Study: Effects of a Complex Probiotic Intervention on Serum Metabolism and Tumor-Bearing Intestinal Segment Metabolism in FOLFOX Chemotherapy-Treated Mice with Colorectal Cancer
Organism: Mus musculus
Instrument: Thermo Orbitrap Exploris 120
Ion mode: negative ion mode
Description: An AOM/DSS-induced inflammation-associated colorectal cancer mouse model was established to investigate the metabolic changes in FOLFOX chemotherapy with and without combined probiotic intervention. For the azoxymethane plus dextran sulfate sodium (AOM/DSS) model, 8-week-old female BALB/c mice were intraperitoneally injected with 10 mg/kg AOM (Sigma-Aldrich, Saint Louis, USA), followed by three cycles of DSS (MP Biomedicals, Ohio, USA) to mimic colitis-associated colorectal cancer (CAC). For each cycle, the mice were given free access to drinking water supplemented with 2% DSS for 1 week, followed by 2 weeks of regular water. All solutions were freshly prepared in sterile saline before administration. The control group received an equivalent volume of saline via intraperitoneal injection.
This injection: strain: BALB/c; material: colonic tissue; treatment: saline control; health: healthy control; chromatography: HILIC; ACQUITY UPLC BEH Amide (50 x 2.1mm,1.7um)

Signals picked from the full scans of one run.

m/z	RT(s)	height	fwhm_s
156.052	160	1.8e5	6
223.019	160	1.8e5	9
219.977	161	8.7e5	8
299.005	161	5.6e5	7
155.001	161	4.6e5	49
123.902	161	3.9e5	64
130.050	161	3.3e5	3
99.006	161	2.1e5	9
267.009	161	2.1e5	9
487.235	161	1.7e5	3
301.979	161	1.7e5	7
181.071	162	1.5e6	5
217.047	162	2.2e5	5
219.048	162	1.7e5	6
220.995	162	1.6e5	16
299.072	162	1.6e5	5
203.029	162	1.4e5	10
371.135	162	1.3e5	3
244.066	162	7.2e5	6
237.087	162	6.7e5	3
244.043	162	6.6e5	6
272.061	162	5.4e5	6
311.163	162	1.5e5	3
290.054	163	1.5e6	4
236.004	163	1.1e6	7
230.046	163	1.1e6	3
306.032	163	1.0e6	4
233.021	163	6.8e5	4
328.106	163	6.6e5	3
226.996	163	5.8e5	6
372.057	163	4.8e5	4
253.031	163	4.4e5	7
388.034	163	4.3e5	4
246.020	163	3.7e5	3
259.012	163	3.2e5	5
330.122	163	3.0e5	3
293.029	163	2.7e5	4
360.070	163	2.1e5	3
319.076	163	2.0e5	3
309.006	163	2.0e5	3
369.120	163	2.0e5	5
379.084	163	2.0e5	3
228.993	163	2.0e5	6
298.069	163	1.9e5	8
470.035	163	1.6e5	4
258.054	163	1.5e5	9
336.061	163	1.3e5	7
375.032	163	1.3e5	4
341.082	164	1.4e6	7
211.001	164	5.9e5	4
215.032	164	4.0e5	5
448.043	164	1.3e5	4
343.099	164	1.3e5	5
258.145	164	9.7e5	3
173.093	164	7.7e5	3
162.939	164	2.7e5	7
309.111	164	2.2e5	3
179.107	164	1.5e5	3
187.108	165	7.6e5	3
283.027	165	7.0e5	8
359.013	165	5.1e5	7
203.999	165	4.9e5	7
235.973	165	4.0e5	11
234.975	165	3.6e5	15
142.020	165	3.0e5	32
343.036	165	2.6e5	7
381.006	165	2.5e5	7
174.992	165	2.2e5	9
222.951	165	2.2e5	6
365.030	165	2.1e5	7
116.928	165	2.0e5	7
286.002	165	1.8e5	6
374.991	165	1.8e5	7
206.974	165	1.5e5	6
179.022	165	1.4e5	4
441.016	165	1.4e5	3
236.970	165	1.3e5	17
302.072	166	7.9e5	6
308.055	166	3.9e5	11
167.020	166	3.5e5	7
208.984	166	1.8e6	2
203.103	166	6.2e5	3
209.948	166	5.1e5	3
288.973	166	3.5e5	2
371.050	166	2.6e5	5
137.035	166	2.2e5	3
221.984	166	2.0e5	3
306.061	166	1.9e5	2
433.069	167	6.0e5	7
387.106	167	3.6e5	6
316.033	167	3.3e5	7
403.101	167	2.6e5	7
306.085	167	2.6e5	3
398.079	167	1.9e5	6
367.091	167	1.7e5	4
301.216	167	1.3e5	70
947.589	168	4.9e5	3
338.011	168	4.4e5	5
1135.110	168	4.0e5	3
1135.610	168	2.7e5	3
134.894	168	2.7e5	9
326.995	168	2.6e5	5
306.251	168	2.6e5	100
1080.590	168	2.4e5	3
1061.613	168	1.8e6	3
874.593	168	1.5e6	3
937.100	168	1.3e6	3
1186.627	168	1.1e6	3
999.607	168	1.1e6	3
79.957	168	1.0e6	4
1062.115	168	1.0e6	3
1124.621	168	9.9e5	3
812.086	168	9.2e5	3
125.006	168	8.2e5	4
1187.128	168	6.9e5	3
374.035	168	6.5e5	5
125.004	168	3.5e5	4
97.122	168	3.0e5	3
83.231	168	2.9e5	3
948.089	168	2.6e5	3
1073.104	168	2.5e5	3
1018.582	168	2.0e5	3
1128.115	168	1.9e5	3
503.041	168	1.9e5	3
284.946	168	1.8e5	3
628.057	168	1.7e5	4
1143.597	168	1.6e5	3
329.038	168	1.6e5	7
111.013	168	1.5e5	3
560.063	168	1.4e5	3
206.030	168	1.4e5	10
843.086	168	1.4e5	3
227.128	169	5.3e5	4
1010.096	169	3.9e5	3
1072.603	169	3.9e5	3
1197.616	169	3.0e5	3
893.069	169	2.3e5	3
1199.614	169	2.3e5	3
885.582	169	2.3e5	3
1198.116	169	1.9e5	3
956.076	169	1.6e5	3
905.595	169	1.5e5	3
1081.091	169	1.4e5	3
1020.079	169	1.3e5	3
183.138	169	1.3e5	4
327.232	170	1.3e6	80
896.071	170	8.0e5	5
1021.085	170	5.7e5	5
181.028	170	3.9e5	4
205.064	170	2.9e5	3
166.029	170	2.2e5	3
646.045	170	1.0e6	4
771.057	170	8.9e5	6
787.031	170	5.7e5	6
912.045	170	4.5e5	5
898.068	170	3.0e5	5
304.069	170	2.9e5	7
187.002	170	2.9e5	7
648.038	170	2.4e5	7
914.042	170	1.9e5	5
293.067	170	1.7e5	3
647.040	170	1.7e5	4
396.004	171	1.6e6	5
521.034	171	1.5e6	5
331.011	171	1.0e6	6
537.004	171	9.6e5	5
411.981	171	8.8e5	5
364.090	171	7.9e5	9
242.051	171	7.7e5	5
662.017	171	6.5e5	6
809.011	171	3.0e5	5
793.037	171	2.6e5	3
668.025	171	2.3e5	3
329.248	171	2.2e5	91
447.127	171	1.9e5	3
934.024	171	1.9e5	3
918.050	171	1.9e5	5
322.113	171	1.8e5	3
811.005	171	1.3e5	3
346.989	172	7.1e5	5
558.981	172	5.5e5	4
543.001	172	3.2e5	4
227.960	172	2.9e5	3
683.996	172	2.7e5	4
493.983	172	2.6e5	5
307.263	172	2.4e5	98
478.008	172	2.3e5	5
320.061	172	2.3e5	3
574.955	172	1.8e5	3
705.976	172	1.6e5	3
618.144	172	1.5e5	4
830.989	172	1.5e5	3
560.977	172	1.3e5	3
352.120	172	1.3e5	5
699.970	172	1.3e5	3
209.948	172	7.8e5	4
368.115	172	6.0e5	5
301.201	172	5.7e5	3
258.082	172	5.2e5	4
433.973	172	4.7e5	4
417.999	172	4.6e5	5
333.986	172	4.4e5	4
275.031	172	3.9e5	3
274.060	172	3.2e5	3
198.074	172	2.2e5	3
323.077	172	2.1e5	5
389.289	172	2.1e5	67
580.970	172	1.6e5	4
564.996	172	1.3e5	3
271.967	172	1.3e5	5
281.995	173	1.1e6	7
266.018	173	1.1e6	7
206.010	173	6.7e5	8
217.082	173	5.3e5	3
428.990	173	3.4e5	5
413.014	173	3.3e5	5
475.122	173	2.8e5	4
349.963	173	2.6e5	5
267.145	173	2.3e5	4
221.984	173	2.2e5	13
353.005	173	1.6e5	5
355.980	173	1.6e5	5
496.957	173	1.5e5	4
368.980	173	1.4e5	5
510.993	173	1.4e5	4
350.108	174	5.3e5	5
363.997	174	3.6e5	6
348.021	174	3.5e5	6
268.993	174	2.8e5	5
284.970	174	2.6e5	6
288.119	174	1.8e5	3
297.242	174	1.4e5	67
182.031	174	9.6e5	9
327.062	174	6.9e5	3
341.082	174	5.0e5	9
224.958	174	4.1e5	7
306.097	174	3.8e5	5
329.027	174	3.3e5	5
387.070	174	3.0e5	3
314.027	174	2.2e5	9
302.072	175	1.3e6	8
262.069	175	9.9e5	3
325.088	175	6.5e5	9
343.036	175	5.8e5	3
167.020	175	5.7e5	8
491.154	175	5.7e5	3
322.077	175	5.7e5	3
278.043	175	4.4e5	3
265.043	175	4.0e5	3
338.055	175	3.7e5	3
244.077	175	2.6e5	5
281.017	175	2.4e5	3
218.022	175	2.0e5	3
116.928	175	1.9e5	9
425.039	175	1.8e5	3
163.039	175	1.6e5	3
403.048	175	1.6e5	3
202.048	175	1.5e5	3
485.049	175	1.4e5	3
445.999	175	1.3e5	5
409.065	175	1.3e5	3
283.028	176	5.0e5	6
359.013	176	3.2e5	6
381.006	176	1.6e5	5
219.977	176	4.9e5	6
203.999	176	3.5e5	5
223.082	176	2.2e5	4
174.992	176	2.0e5	8
315.080	176	1.5e5	6
236.004	177	9.9e5	9
111.020	177	9.6e5	4
135.029	177	6.7e5	7
247.093	177	5.7e5	3
224.067	177	5.1e5	4
244.129	177	4.4e5	3
352.056	177	3.4e5	3
143.991	177	3.2e5	5
226.996	177	3.1e5	8
253.030	177	3.1e5	9
173.093	177	2.1e5	3
245.077	177	1.9e5	7
318.130	177	1.8e5	3
316.088	177	1.7e5	3
243.061	177	1.6e5	3
256.067	178	1.6e6	3
272.044	178	5.8e5	3
215.128	178	4.5e5	3
344.038	178	4.0e5	9
236.051	178	2.6e5	6
196.060	178	2.5e5	5
354.045	178	2.4e5	3
128.071	178	1.9e5	3
312.012	178	1.8e5	5
360.106	178	1.6e5	3
240.035	178	1.5e5	7
142.998	178	1.3e5	10
283.067	178	1.1e6	3
162.939	178	9.7e5	3
452.021	178	1.8e5	3
116.035	179	1.1e6	3
350.868	179	8.9e5	2
75.008	179	8.3e5	12
154.036	179	5.4e5	11
572.858	179	2.0e5	3
155.020	180	8.5e5	2
208.072	180	6.6e5	2
448.845	180	4.8e5	3
190.035	180	4.0e5	2
307.122	180	4.0e5	3
171.077	180	3.6e5	4
134.047	180	3.3e5	7
147.946	180	2.6e5	2
148.040	180	2.1e5	6
314.979	180	1.9e5	11
137.024	180	1.4e5	46
509.861	180	1.4e5	15
212.032	180	1.8e6	4
407.985	180	4.4e5	3
505.962	180	4.3e5	3
412.955	180	3.4e5	7
603.939	180	2.4e5	3
262.092	180	2.4e5	5
211.012	180	2.3e5	3
230.114	180	2.1e5	2
214.011	180	2.0e5	4
187.001	181	9.3e5	4
214.048	181	6.0e5	5
532.923	181	5.6e5	4
396.978	181	4.3e5	7
299.003	181	4.1e5	12
737.294	181	4.0e5	3
853.742	181	3.8e5	3
379.224	181	3.5e5	6
649.851	181	3.2e5	5
401.208	181	3.1e5	5
630.899	181	3.1e5	3
955.691	181	3.1e5	5
1052.184	181	3.1e5	3
453.895	181	2.8e5	4
986.695	181	2.8e5	4
238.993	181	2.7e5	5
904.226	181	2.4e5	3
436.944	181	2.3e5	4
592.832	181	2.3e5	5
144.973	181	2.1e5	4
715.792	181	2.0e5	3
355.918	181	2.0e5	3
246.020	181	1.8e5	5
359.999	181	1.7e5	5
592.932	181	1.7e5	17
1141.614	181	1.6e5	3
638.813	181	1.6e5	5
842.827	182	1.5e6	3
454.917	182	1.4e6	3
604.863	182	1.3e6	5
980.739	182	1.3e6	3
736.793	182	1.3e6	3
550.875	182	1.1e6	5
552.894	182	1.1e6	3
737.787	182	1.0e6	4
844.827	182	1.0e6	3
434.946	182	9.1e5	4
452.899	182	8.8e5	5
735.797	182	8.0e5	3
834.767	182	7.5e5	3
436.905	182	7.5e5	4
1080.707	182	7.2e5	3
940.804	182	7.1e5	3
1078.715	182	6.9e5	3
338.928	182	6.9e5	4
835.763	182	6.7e5	3
903.726	182	6.7e5	4
904.721	182	6.4e5	4
1002.696	182	6.3e5	3
886.744	182	6.3e5	3
953.708	182	6.1e5	4
836.759	182	6.0e5	3
336.970	182	6.0e5	4
854.737	182	5.9e5	3
356.939	182	5.9e5	4
984.715	182	5.9e5	3
1051.685	182	5.7e5	3
1001.702	182	5.2e5	3
690.808	182	5.2e5	3
786.283	182	4.8e5	3
952.714	182	4.6e5	3
1082.694	182	4.5e5	2
534.881	182	4.2e5	3
353.208	182	4.2e5	4
1100.677	182	4.0e5	3
902.728	182	4.0e5	3
494.955	182	3.8e5	6
833.773	182	3.8e5	3
1050.691	182	3.7e5	3
738.288	182	3.7e5	3
1120.645	182	3.6e5	3
835.270	182	3.5e5	3
905.221	182	3.4e5	3
1003.196	182	3.1e5	3
836.264	182	3.1e5	3
